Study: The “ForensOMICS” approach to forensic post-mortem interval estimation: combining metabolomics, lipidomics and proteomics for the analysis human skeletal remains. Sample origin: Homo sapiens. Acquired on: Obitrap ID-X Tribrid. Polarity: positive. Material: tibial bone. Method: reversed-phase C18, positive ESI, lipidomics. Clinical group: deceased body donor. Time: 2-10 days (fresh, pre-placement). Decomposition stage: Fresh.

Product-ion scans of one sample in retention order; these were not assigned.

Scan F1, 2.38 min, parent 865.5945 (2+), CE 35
173.460:100 177.112:10 185.443:5 221.138:5 246.643:6 301.328:6 393.749:5 426.710:6 459.248:7 483.651:6 489.060:6 518.320:13 645.681:6 867.097:10 867.527:11 1102.918:6

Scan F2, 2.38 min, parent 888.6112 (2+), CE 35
144.485:7 146.279:6 146.339:7 149.140:8 158.090:7 173.461:100 177.112:13 177.614:8 181.279:7 187.562:8 221.138:9 224.309:9 224.414:7 232.659:8 287.624:9 297.757:10 356.552:9 358.110:9 521.361:9 888.606:15 1100.230:9 1297.195:9 1515.053:10 1642.739:10

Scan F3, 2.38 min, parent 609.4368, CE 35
89.059:100 98.996:39 133.086:73 247.257:42 342.655:37 344.708:39 368.365:45 432.531:41 433.459:38 588.305:47

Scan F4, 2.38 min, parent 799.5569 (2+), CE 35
133.086:100 161.117:5 173.461:39 175.096:6 177.112:53 199.125:10 221.138:26 229.651:6 243.152:7 265.164:9 283.174:6 309.190:8 313.310:13 357.336:11 791.041:11 791.546:13 799.555:27 1092.666:5 1136.693:6 1141.815:6 1228.871:8 1229.871:6 1272.883:5 1273.894:6 1316.909:6 1317.925:6 1361.943:6 1405.976:6

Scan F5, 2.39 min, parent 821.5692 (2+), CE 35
147.336:11 147.345:15 147.355:47 147.364:27 147.375:12 147.384:11 148.843:14 150.363:11 162.934:12 173.463:100 177.112:19 194.442:14 218.842:13 221.617:14 270.553:17 396.160:15 460.846:18 555.054:16 564.746:17 620.477:16 776.426:19 814.558:29 823.074:39 823.505:38 823.587:19 1563.145:16

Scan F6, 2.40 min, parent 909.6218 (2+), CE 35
157.122:15 173.457:100 173.466:67 196.212:14 331.357:24 402.877:17 471.678:19 1122.938:21 1254.383:19 1334.224:22 1361.944:21 1722.299:21 1750.192:23

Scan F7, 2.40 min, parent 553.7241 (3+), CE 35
147.333:17 147.342:12 147.352:28 147.362:39 147.381:15 173.460:100 177.112:47 177.623:13 199.125:28 213.703:13 221.138:54 229.650:12 234.275:15 238.164:12 238.183:12 241.215:15 265.164:17 309.191:20 313.309:15 314.506:13 322.555:15 327.200:19 341.180:14 440.954:13 506.729:13 600.007:12 737.197:13 872.544:15

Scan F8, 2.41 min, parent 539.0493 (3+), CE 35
173.458:50 173.467:9 177.111:50 184.073:8 195.122:6 199.125:13 207.123:5 221.138:26 221.638:5 227.200:9 239.149:5 241.216:35 255.231:13 265.164:9 283.175:10 309.190:6 313.309:7 315.289:7 327.201:100 341.180:17 357.336:5 368.355:5 492.823:5 495.392:11 523.383:39 523.420:22 933.533:6 1607.333:6

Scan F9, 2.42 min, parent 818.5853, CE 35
104.107:31 146.981:9 170.131:1 313.273:9 367.444:1 415.224:1 459.248:64 518.321:100 564.141:1 564.921:1 719.337:1 736.653:1

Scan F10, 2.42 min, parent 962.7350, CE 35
187.850:2 196.143:2 196.154:3 213.033:2 379.213:5 644.460:7 660.438:3 661.468:48 662.471:100 804.271:4 920.061:3 962.728:11

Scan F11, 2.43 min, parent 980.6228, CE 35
104.107:41 120.047:35 133.085:45 207.972:56 248.042:49 335.894:55 480.015:53 680.447:100 914.665:69 962.384:62 980.610:70

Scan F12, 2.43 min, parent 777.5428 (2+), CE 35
131.070:8 133.085:100 134.089:7 161.117:7 173.459:37 175.096:10 177.112:43 199.125:7 221.138:23 229.651:7 251.664:7 265.164:12 309.189:10 313.309:13 353.215:11 357.335:12 769.533:7 777.554:39 1004.621:8 1048.641:9 1092.667:10 1093.669:7 1096.789:6 1184.843:7 1228.853:6 1272.893:8 1273.907:6 1317.919:11

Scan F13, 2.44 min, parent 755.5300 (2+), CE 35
131.070:7 133.085:100 147.361:9 173.462:21 177.112:59 199.125:15 221.138:36 221.640:8 265.163:9 309.190:8 313.310:22 341.776:10 353.216:12 357.336:14 397.242:10 747.015:12 747.517:14 755.528:23 916.565:8 960.593:9 1004.620:9 1048.643:8 1092.673:8 1093.673:9 1140.816:7 1184.837:9 1228.870:8 1273.894:9

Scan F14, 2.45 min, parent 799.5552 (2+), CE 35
133.085:34 140.353:6 140.439:7 140.831:7 167.448:7 169.421:7 173.460:100 177.112:20 216.709:9 285.866:9 286.827:9 309.258:8 331.918:9 375.814:9 377.870:11 400.422:10 413.536:9 439.466:9 567.592:9 571.605:10 799.554:18 921.106:12 1248.915:11 1465.967:12 1474.890:14

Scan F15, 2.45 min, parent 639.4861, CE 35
89.059:2 321.210:85 339.221:100 357.231:32 362.236:4 380.248:3 381.268:2 399.277:2 639.486:81

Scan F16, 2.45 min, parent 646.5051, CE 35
87.044:1 89.059:6 133.085:5 177.112:1 345.237:100 346.241:97

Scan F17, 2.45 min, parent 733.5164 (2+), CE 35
126.597:6 130.742:6 131.821:6 132.708:5 133.086:52 134.089:12 136.874:6 139.197:5 139.467:5 145.247:6 154.720:6 156.724:7 163.605:6 164.471:7 171.249:7 173.460:100 177.112:27 260.376:8 313.311:7 316.061:8 456.407:10 590.533:8 596.568:8 725.774:8 876.614:9 884.842:10 909.442:8 917.570:8

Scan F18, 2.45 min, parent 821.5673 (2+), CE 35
140.361:10 173.462:100 177.112:19 185.280:10 188.314:11 256.333:11 267.285:10 313.309:13 367.733:12 452.221:11 522.205:11 645.041:12 653.137:14 732.246:11

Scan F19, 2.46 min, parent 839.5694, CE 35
94.869:13 100.920:15 104.107:40 142.848:19 151.921:24 152.990:21 155.998:20 217.967:23 226.813:24 227.199:47 311.878:23 394.047:25 410.258:27 415.349:24 459.248:61 518.321:100

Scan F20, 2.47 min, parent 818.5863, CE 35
89.059:1 104.106:30 108.053:1 120.061:2 128.163:2 130.856:2 133.085:3 135.974:2 146.981:7 167.185:2 189.807:2 223.067:2 313.273:12 314.119:2 415.222:3 459.248:66 465.526:2 497.596:2 518.321:100 525.084:2 656.496:2

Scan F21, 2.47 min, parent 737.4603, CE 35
89.059:1 110.050:1 115.078:2 118.053:2 118.836:2 119.843:2 122.083:2 184.073:2 205.874:2 245.942:2 254.861:2 321.209:82 339.220:100 357.231:35 362.234:4 380.247:4 399.278:3 417.328:2 419.180:6 437.194:26 455.206:3 468.957:2 472.027:3 487.771:2 623.093:3 639.486:100

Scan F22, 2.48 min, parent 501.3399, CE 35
205.820:4 206.080:3 217.006:3 217.260:3 241.899:3 375.275:3 501.340:100

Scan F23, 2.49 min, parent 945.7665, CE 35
133.085:4 145.192:2 157.972:2 175.038:2 179.112:2 196.871:2 230.860:3 324.295:3 345.237:100 369.290:3 434.496:4 532.635:3 600.797:3 641.606:3 645.491:14 765.234:3

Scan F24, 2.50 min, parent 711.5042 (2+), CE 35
124.080:5 131.070:7 133.085:100 134.089:6 173.462:60 175.096:7 177.112:42 199.125:13 219.122:5 221.138:27 221.640:5 229.651:6 265.164:6 283.175:6 309.190:8 313.310:15 353.217:9 357.336:5 429.639:5 497.481:5 702.991:7 703.492:11 711.502:14 872.542:8 873.542:5 917.574:6 945.722:5 1097.793:6

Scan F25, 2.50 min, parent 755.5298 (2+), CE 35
131.070:8 133.085:100 161.117:7 173.455:20 173.465:32 175.096:9 177.112:58 199.125:18 221.138:30 229.651:13 243.151:9 265.164:7 309.190:10 313.309:14 357.336:12 397.243:10 578.460:6 747.012:9 747.518:12 755.526:13 916.562:8 960.599:7 1004.619:8 1031.619:7 1052.763:6 1184.841:9 1185.841:7 1228.862:16

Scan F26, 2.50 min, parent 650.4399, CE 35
86.096:17 104.952:7 139.977:6 184.073:100 365.195:6 387.845:7 393.395:7 394.264:7 586.672:8 650.447:75

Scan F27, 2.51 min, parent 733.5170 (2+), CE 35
133.085:100 134.089:7 173.462:52 177.112:52 199.125:7 221.138:32 243.152:6 251.664:7 283.175:7 309.190:7 313.310:15 353.217:7 357.336:16 725.003:12 725.505:12 733.520:19 828.518:8 872.540:6 916.562:10 960.590:9 1092.662:6 1093.679:6 1097.806:6 1140.812:10 1141.817:6 1185.847:8 1228.872:8 1229.881:7

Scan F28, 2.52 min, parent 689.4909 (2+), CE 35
131.070:7 133.086:100 134.089:14 173.460:38 175.096:6 177.112:49 178.115:7 192.309:6 199.125:15 221.138:22 221.640:9 229.652:7 230.154:5 265.165:8 309.190:9 313.310:11 357.336:12 358.339:6 398.245:6 448.506:6 681.477:14 874.539:8 939.883:6 961.596:7 966.982:6 969.662:7 1009.738:7 1141.822:9

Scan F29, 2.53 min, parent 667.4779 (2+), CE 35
133.086:100 173.458:29 177.112:53 199.125:13 221.138:39 243.151:11 309.190:12 313.309:19 353.217:10 357.336:14 397.243:8 658.966:8 659.465:10 667.481:17 784.490:8 828.512:11 829.517:11 855.517:12 872.536:14 960.587:12 1004.616:9 1008.737:9 1009.735:10 1052.764:14 1096.783:12 1097.795:8 1140.817:9 1141.816:10

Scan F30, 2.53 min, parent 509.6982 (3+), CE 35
133.086:14 147.343:2 147.353:4 147.364:4 147.373:2 173.457:6 173.466:3 177.112:8 184.073:100 195.122:2 199.126:2 221.138:5 241.216:4 255.232:7 258.110:2 283.175:12 297.155:2 327.289:4 441.185:3 465.379:15 469.179:3 487.186:2 492.345:19 493.373:3 493.411:2 513.375:2 1155.814:2 1344.543:2
